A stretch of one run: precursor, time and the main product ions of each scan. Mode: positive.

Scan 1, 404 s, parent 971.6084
- S (> 30 %): 518.3204 519.3223
- M (5–30 %): 104.1048 190.9573 244.9703 301.2136 321.1674 324.1203 395.9876 459.2503 460.2534 482.3256 496.3396 497.3403 498.3297 507.7950 518.7022 527.8054 638.4453 652.2158 654.9498 687.2092 688.4813 713.3414 744.5320 762.4236 823.3568 869.4445

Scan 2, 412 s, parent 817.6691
- S (> 30 %): 184.0731
- M (5–30 %): 98.9843 146.9788 177.1174 183.9736 237.1252 264.2591 279.9737 351.9789 352.2885 443.2737 495.3565 524.2702 551.5165 554.2976 585.5153 605.1726 621.7496 633.5938 635.5776 675.6634 676.6454 727.9786 730.2276 732.4908 757.2562 782.5168 814.6016

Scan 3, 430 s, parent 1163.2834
- S (> 30 %): 242.2850
- M (5–30 %): 166.0857 237.1132 243.2899 331.0462 391.2395 413.1759 419.2306 512.1907 527.1210 537.3199 564.3303 568.3419 577.5392 646.3135 755.9829 783.5633 806.5489 826.5431 837.8341 857.0574 868.5308 922.0166 922.1583 923.0144 924.0185 1105.5435 1126.3879

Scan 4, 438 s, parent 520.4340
- S (> 30 %): 184.0725 242.2850
- M (5–30 %): 121.0293 124.9600 125.0014 135.1135 135.8262 239.8668 243.2879 337.2051 343.2144 463.4237
- W (≤ 5 %): 86.0965 127.1606 176.0635 183.8497 202.0101 214.9241 225.9556 226.0244 244.1373 244.2899 251.1191 265.1092 268.2711 293.2969 301.1447 506.3539

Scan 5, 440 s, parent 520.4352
- S (> 30 %): 184.0726 242.2830
- M (5–30 %): 46.0110 67.0522 86.0927 90.9856 95.0073 104.1031 123.0866 124.9979 125.0911 140.0683 151.1313 166.0640 177.1336 209.0748 212.9383 243.2792 279.1530 283.3166 301.1458 315.1894 337.1978 382.2601 412.3076 421.0518 477.2272 506.3808

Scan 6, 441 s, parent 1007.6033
- S (> 30 %): 482.3196 504.3015 524.3666 526.2895
- M (5–30 %): 204.0835 216.0621 336.7926 426.2438 463.2696 464.3141 483.3565 504.2447 522.2668 524.4160 525.3809 525.4790 527.3032 546.3442 602.5059 605.3539 708.5184 725.5583 752.0907 755.5072 761.5732 782.5394 903.2053 1007.6072

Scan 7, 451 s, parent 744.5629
- S (> 30 %): 184.0727 603.5311
- M (5–30 %): 81.0700 93.0681 95.0873 109.0964 141.1267 164.0043 171.0201 185.0755 226.2277 232.0804 306.2803 312.7766 317.0414 323.3694 350.0017 352.9496 363.1276 379.9357 419.3038 513.2165 546.8818 579.5427 600.5038 601.5165 604.5348 605.5388

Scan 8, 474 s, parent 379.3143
- S (> 30 %): 182.0826 379.3091
- M (5–30 %): 71.0812 103.0551 107.0896 133.0878 136.9288 150.1140 155.9616 161.0923 161.1352 172.9517 182.1073 183.0891 195.0880 195.1195 196.0999 232.0833 254.1523 255.0848 313.2091 315.0588 322.2621 338.3303 339.1571 343.2202 359.3305 362.3211

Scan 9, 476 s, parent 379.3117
- S (> 30 %): 379.3112
- M (5–30 %): 182.0851 195.0936 264.2715
- W (≤ 5 %): 80.9519 117.0688 140.0636 169.9998 183.0796 193.0590 196.0898 213.1152 237.1345 238.1427 251.0497 251.7715 263.3126 265.1706 307.2326 317.1935 321.2316 334.2438 335.2840 337.0955 339.0106 344.2241 364.1888 377.2821

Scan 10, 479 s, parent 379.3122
- S (> 30 %): 379.3118
- M (5–30 %): 87.0416 119.0842 123.1201 182.0847 190.9601 195.0916 196.0978 213.1617 225.1525 227.1464 237.1284 242.0761 277.2298 279.1761 307.2151 335.1020 345.0659 351.9940 354.7517 356.7689 360.2278 374.8804
- W (≤ 5 %): 183.0500 193.1281 250.7222 262.2492 298.0720

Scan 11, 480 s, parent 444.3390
- S (> 30 %): 444.3377
- M (5–30 %): 95.0867 107.0854 123.1135 146.0669 159.0852 184.0703 192.9872 215.1048 217.1270 229.1792 240.9856 279.1728 281.2458 297.2455 298.9993 301.1136 318.1642 319.1898 325.1984 330.8833 362.3134 363.0516 391.2669 442.3954

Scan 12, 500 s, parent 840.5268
- S (> 30 %): 184.0728
- M (5–30 %): 81.0718 110.1036 121.0992 124.9999 142.1297 207.9925 208.0269 209.1121 264.2683 317.2537 417.1653 453.2018 577.5220 597.5149 600.5104 652.5240 656.5872 723.4838 724.4905 778.6033 780.5838 781.5601 781.5983 782.5654 784.5584 808.1074 836.6144

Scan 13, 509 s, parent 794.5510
- S (> 30 %): 184.0737 535.4375 617.5085
- M (5–30 %): 127.0126 146.9779 150.1358 155.1433 185.0759 186.0782 241.2023 277.2207 341.3018 351.2484 379.3002 400.2274 536.4363 537.4417 611.4692 618.5123 655.5597 659.4558 677.4473 737.4830 737.5487 738.4704 751.4527 754.5510 784.5701

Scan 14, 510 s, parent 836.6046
- S (> 30 %): 184.0726
- M (5–30 %): 86.0946 104.1099 185.0792 213.1412 274.9671 341.2959 517.3929 525.3739 542.1777 575.5079 576.5084 578.3367 578.5292 600.5067 635.5481 652.5781 718.5035 719.5195 777.5881 778.4749 779.4695 780.5713 782.5719 798.5803 832.5722 832.7145 836.6013

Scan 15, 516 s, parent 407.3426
- S (> 30 %): 407.3426
- M (5–30 %): 184.0730
- W (≤ 5 %): 96.0895 98.9813 114.0917 119.0624 123.1134 125.0020 125.9997 145.0499 166.1008 170.9964 182.0835 183.0878 185.8928 195.0901 195.1220 196.0935 236.9414 251.2133 253.0724 253.8446 260.2505 264.2726 266.1683 314.2122 355.2008 401.1902

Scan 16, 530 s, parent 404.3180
- S (> 30 %): 120.0814 137.1337 166.0857 176.9483 182.0890 184.0705 264.2745
- M (5–30 %): 48.0753 96.0838 99.0408 103.0552 119.0864 140.0660 147.1260 148.0751 159.1154 167.1043 195.0974 229.1101 253.1582 262.0048 274.1671 283.2665 313.2057 360.1866 360.3639 363.3701

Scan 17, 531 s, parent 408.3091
- S (> 30 %): 49.9653 82.0665 82.0863 122.0593 150.0907 164.1045 184.0728 184.1221 250.1803 264.2675
- M (5–30 %): 87.0379 105.0708 108.0379 109.0984 121.0774 123.1114 125.0014 135.0303 143.0150 171.0278 183.0849 195.0901 248.1607 251.1852 253.2689 266.1762 287.2583 368.3890

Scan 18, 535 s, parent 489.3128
- S (> 30 %): 489.3129
- M (5–30 %): 87.0249 98.0973 124.0837 125.0822 127.1180 137.0614 137.1336 142.0988 146.0933 157.0832 190.0930 199.0515 201.0533 214.1088 227.2123 251.0458 283.2797 288.2294 290.2815 307.1064 309.0261 343.3322 363.1728 374.1111 449.3674 474.3090 487.3592

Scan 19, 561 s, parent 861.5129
- S (> 30 %): 184.0727 603.5360 675.6321
- M (5–30 %): 104.1060 120.9615 150.1334 159.1002 195.1334 198.1215 268.0043 281.9897 284.0008 307.9822 313.2654 322.0088 373.2849 458.2857 577.5275 603.5945 603.6360 604.5330 657.6083 660.6097 675.5148 728.5031 800.5171 803.6157 859.6061

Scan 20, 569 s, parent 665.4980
- S (> 30 %): 665.4952
- M (5–30 %): 184.0761 189.1404 236.9844 243.2124 248.1885 266.2852 283.2562 293.2082 311.3017 315.2738 328.2885 352.3520 353.2356 423.0035 495.2459 495.2901 503.4945 521.5037 523.4438 524.5081 531.2818 545.3715 553.3433 662.4117 662.4520 663.4558 663.4740

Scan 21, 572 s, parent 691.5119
- S (> 30 %): 184.0715 691.5085
- M (5–30 %): 155.0096 184.8887 185.0834 225.2209 228.1269 264.2551 277.2164 309.1691 335.2201 335.2509 340.2925 375.2574 383.3330 413.7048 534.4247 536.5546 549.4710 551.4696 575.5074 576.4975 617.5087 671.4945 682.8644 688.6140 689.4959 689.6914

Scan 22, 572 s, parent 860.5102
- S (> 30 %): 184.0733 283.9998
- M (5–30 %): 123.1178 168.0382 185.0743 265.9868 269.0149 281.9728 283.0211 284.9984 406.1345 505.1642 518.1451 525.3874 558.2027 572.1909 577.5082 603.5269 629.5456 641.5677 703.5949 719.6194 800.5017 803.5698 804.6746 856.5659 858.5810 858.5894

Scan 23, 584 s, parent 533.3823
- S (> 30 %): 533.3790
- M (5–30 %): 109.1150 121.1057 138.1270 139.0771 195.0959 196.1008 225.0927 239.1006 243.1349 245.2285 264.2713 278.1440 280.2599 282.2701 304.1635 349.1205 356.1945 389.2835 403.2096 405.2178 410.3559 418.2295 435.7640 461.2520 489.3577 531.3181 531.3803

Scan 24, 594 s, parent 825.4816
- S (> 30 %): 184.0733 305.9825
- M (5–30 %): 46.9924 86.0928 104.1092 124.9977 136.0880 137.1336 146.9813 185.0765 206.0591 220.0484 282.2903 306.2856 306.9780 319.3354 338.2424 476.0987 478.3534 676.3356 699.1050 754.5786 756.5477 763.4643 765.4929 782.4560 809.5731 825.4800

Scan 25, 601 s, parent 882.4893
- S (> 30 %): 305.9804 306.9813 603.5310 882.4858
- M (5–30 %): 84.8668 102.0947 104.1071 145.0691 145.0930 163.1067 184.0752 207.9981 210.1882 218.1004 252.1941 284.0071 322.0156 332.1209 576.4877 603.4621 755.5319 758.6680 759.4894 783.5734 812.3788 822.6111 880.5605 880.7991

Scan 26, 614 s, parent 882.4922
- S (> 30 %): 305.9794 306.9843
- M (5–30 %): 151.1485 176.1876 183.0663 184.0686 207.9984 209.0806 252.1030 263.2322 265.0090 265.2712 270.1727 274.9049 283.0313 353.2373 448.3654 457.2398 576.4985 580.2465 605.5496 606.5549 666.4827 682.4760 780.5303 796.6214 880.4674 880.5540

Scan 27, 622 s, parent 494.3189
- S (> 30 %): 253.0419 309.1046 365.1692
- M (5–30 %): 50.9028 107.0813 115.0729 133.0878 148.0799 177.0937 188.0976 241.1523 246.9626 252.8673 271.0471 309.1503 310.1086 327.1084 363.1806 364.3711 366.1772 396.3914 405.3207 433.3250 451.3334 454.3212 455.3155 456.2455 492.2162

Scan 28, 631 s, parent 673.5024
- S (> 30 %): 673.5009
- M (5–30 %): 115.1134 119.0865 124.0861 125.0912 133.1016 135.1113 139.1102 178.1270 207.1793 258.1867 261.2171 281.1428 335.2184 336.2264 341.3207 356.0750 360.7792 392.2567 472.3935 545.4028 586.5507 616.4976 629.5118 632.4129 671.4826 671.5178 671.5833

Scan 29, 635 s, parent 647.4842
- S (> 30 %): 645.4681 647.4863
- M (5–30 %): 112.9587 170.1035 184.0710 230.1461 261.2361 262.2495 264.2655 265.2806 282.2731 316.2913 333.2668 334.2110 336.2747 337.2743 373.2810 389.1778 391.2432 441.1545 507.3607 583.0889 587.5441 588.5545 615.4905 627.4380 644.6331 645.6050

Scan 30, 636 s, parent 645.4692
- S (> 30 %): 645.4706
- M (5–30 %): 93.0700 105.0731 111.0715 146.9741 149.1316 154.0929 163.1094 173.1227 197.1267 228.0911 249.2200 264.2683 264.2942 280.2600 313.2747 320.1886 327.3278 331.2271 333.2017 334.2148 335.1603 335.2214 352.2552 379.2307 389.2289 571.4643 643.5134

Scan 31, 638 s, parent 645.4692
- S (> 30 %): 645.4669
- M (5–30 %): 119.0949 147.1186 152.1078 159.1277 178.1214 205.1040 276.2079 280.2343 289.1648 294.2123 295.2164 295.2744 313.2708 333.2007 337.2120 345.3275 392.2423 399.0272 401.2221 415.0200 419.3565 507.4161 587.5415 606.4836 630.5935 642.4722 643.5209

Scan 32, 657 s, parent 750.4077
- S (> 30 %): 184.0726 709.3829 710.3839 711.3838 712.3820
- M (5–30 %): 93.0720 117.0883 128.0725 135.1137 145.0936 157.1208 159.1230 186.1156 243.2935 261.1691 283.2620 341.3025 361.2728 368.1682 417.3323 546.3432 605.5225 606.5480 609.5632 652.5823 695.4631 709.5144 748.5507

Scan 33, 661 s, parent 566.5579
- S (> 30 %): 264.2678 282.2794 310.3123
- M (5–30 %): 87.9902 95.0853 123.0939 181.0842 185.9204 211.8146 242.2838 248.2579 252.2679 253.2661 265.2706 281.1763 281.2913 283.2792 292.2962 299.3126 300.3005 311.3165 324.2784 327.3409 399.1155 518.5311 548.5327 564.4630 566.5634

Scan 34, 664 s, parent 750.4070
- S (> 30 %): 709.3798 710.3854 711.3817
- M (5–30 %): 712.3868 713.3922
- W (≤ 5 %): 709.5213 750.4082

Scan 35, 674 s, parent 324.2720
- S (> 30 %): 324.2716
- M (5–30 %): 99.0123 112.0204 122.0394 136.0786 148.1087 149.0562 154.0705 188.0183 240.1159 265.1477 267.1324 279.1327
- W (≤ 5 %): 290.1221

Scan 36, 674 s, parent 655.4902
- S (> 30 %): 655.4875
- M (5–30 %): 89.0575 95.0828 109.0962 139.9623 161.1350 198.9111 221.1435 226.9514 243.2123 264.2615 283.9959 319.2214 320.2345 337.2687 350.1649 373.2346 374.2684 387.2273 492.1141 520.1334 540.7343 588.3804 589.5334 593.6964 610.5831 635.5349 653.6677

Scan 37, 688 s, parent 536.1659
- S (> 30 %): 147.0641 149.0439 281.0512 282.2816 299.0625 299.3064 300.0633 415.0358
- M (5–30 %): 167.0543 222.0878 223.0619 231.1334 239.0958 240.0977 262.2546 280.2667 281.2942 283.2866 297.0847 300.3089 301.0580 302.0699 341.0240 359.0305 416.0324 417.0312 503.1095 533.1807

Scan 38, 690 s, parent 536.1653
- S (> 30 %): 149.0423 282.2795 283.2856 299.0619
- M (5–30 %): 111.1175 147.0638 167.0566 175.0651 185.1159 217.0859 221.0815 222.0876 262.2545 264.2682 281.0541 281.2951 299.3058 300.0579 301.0858 326.9645 344.9769 359.0281 370.2339 415.0430 417.0271 433.0545 503.1022 533.4604

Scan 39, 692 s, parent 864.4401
- S (> 30 %): 428.2554 429.2489 864.4374
- M (5–30 %): 87.0435 119.0883 129.0533 147.0007 177.1071 188.0896 201.1127 207.1078 242.1259 252.1125 263.1258 305.9868 347.1479 413.2138 415.2136 420.5016 426.3673 511.2731 528.3907 575.3727 725.5414 765.3748 798.9460 808.5949 861.6556

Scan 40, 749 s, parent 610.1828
- S (> 30 %): 221.0840 239.0938 285.0110 355.0710 356.0708
- M (5–30 %): 81.0681 147.0643 148.0594 149.0450 222.0853 240.0946 265.0183 267.0029 267.9986 281.0534 282.0512 284.2707 286.0100 299.0637 300.0555 301.0569 310.3062 344.9765 357.0677 400.9819 415.0350 416.0317 418.9938

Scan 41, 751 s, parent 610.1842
- S (> 30 %): 239.0948 285.0107 299.0627 355.0707 356.0721
- M (5–30 %): 147.0644 149.0443 167.0528 221.0829 225.0428 240.0948 266.9994 268.0011 281.0539 283.0498 286.0057 287.0095 288.0154 300.0636 301.0605 357.0698 400.9820 415.0360 416.0374 418.9938 419.9957 489.0551 607.5568

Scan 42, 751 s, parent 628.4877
- S (> 30 %): 560.5063 561.5032
- M (5–30 %): 121.1014 131.0227 152.0663 163.0003 192.1404 260.1129 270.2490 285.0088 290.9186 313.2751 334.9674 340.3552 341.3718 357.0168 369.2135 392.7271 469.3693 542.5762 562.5133 565.4499 575.5153 576.5138 588.5193 607.4734 625.6492 626.6596

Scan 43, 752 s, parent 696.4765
- S (> 30 %): 560.5025 561.5046
- M (5–30 %): 87.0380 155.1882 163.1503 203.7601 221.1499 227.9503 319.8796 323.9562 332.2195 339.2930 342.2249 363.1658 365.6703 383.3473 400.2401 402.8173 441.2429 465.0261 562.5099 577.5016 603.5367 630.4702 630.6249 631.0543 693.5301 694.6264

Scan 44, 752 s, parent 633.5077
- S (> 30 %): 562.5103 633.5059
- M (5–30 %): 116.0817 137.1315 156.1878 161.1379 167.0711 226.9561 241.0816 262.2560 295.2614 321.3354 339.2930 342.3683 344.7667 355.2466 376.3604 432.3069 432.3730 441.1552 533.3007 561.5012 586.5317 630.1907 630.5767 631.4100 631.4981 631.5653

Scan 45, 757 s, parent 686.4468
- S (> 30 %): 560.5029 561.5029
- M (5–30 %): 133.0872 177.0114 185.0670 215.0316 216.9247 237.2199 241.1951 263.2155 271.1631 293.2215 321.1528 323.3438 339.2993 355.0696 377.6871 405.2815 448.3056 539.3067 560.6332 561.5495 562.5125 611.3984 624.5378 627.0789 683.5841 684.6469

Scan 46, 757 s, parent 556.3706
- S (> 30 %): 87.9918 103.0348 132.9863 133.0799 175.0202 175.1360 177.1118 183.1057 192.1070 203.1277 215.0229 216.9247 217.1443 221.1356 222.1378 223.0631 224.7765 228.2319 240.9575 299.0539 327.2006 328.2053 363.8887 372.1024 553.3951 553.5104 554.3533 556.3657

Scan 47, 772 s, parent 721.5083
- S (> 30 %): 542.4926 685.4368
- M (5–30 %): 87.0416 111.0652 129.1319 149.1049 173.1504 184.0757 251.1536 271.8742 361.2774 421.2719 433.2491 458.1920 496.3039 577.5124 578.5273 591.5034 592.4915 593.4983 605.5543 607.4091 609.4298 615.9049 627.5394 661.5340 663.4525 666.4784

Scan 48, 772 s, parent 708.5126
- S (> 30 %): 495.2652 551.3276 552.3322 607.3908 608.3950 663.4528 664.4589
- M (5–30 %): 101.0669 115.0728 184.0713 319.2253 423.2449 432.2773 439.2078 466.9778 496.2715 496.3571 498.2765 532.5427 551.4493 555.5950 591.4855 608.4528 609.3956 646.5576 665.4578 665.5126 668.4542

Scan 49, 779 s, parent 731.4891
- S (> 30 %): 686.4377 687.4407 688.4423
- M (5–30 %): 99.0802 156.1402 175.1308 184.0727 205.0869 261.1717 339.2905 417.2258 423.3099 457.2899 489.5043 495.2544 497.2826 551.3061 552.3334 560.5486 591.6058 607.3930 608.3864 671.4377 685.4389 686.5938 688.6409 727.4609 728.4537

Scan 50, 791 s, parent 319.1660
- S (> 30 %): 213.1119 319.1657
- M (5–30 %): 59.0742 91.0499 107.0564 166.1160 177.1028 197.0929 205.0952 212.1097 214.1171 222.0901 227.0889 236.1084 237.1071 238.1111 239.1094 251.1436 255.1476 259.1765 260.1732 261.1167 263.1281 267.1418 267.1677 278.1352 279.1628 294.2092

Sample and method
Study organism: Homo sapiens
MS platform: maXis
Preparation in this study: Sputum-derived communities cultured in tubes, sectioned by depth, extracted with solvent; LC-MS/MS on a Bruker maXis.
Sample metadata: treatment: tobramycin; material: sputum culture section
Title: 3D WinCF Tubes
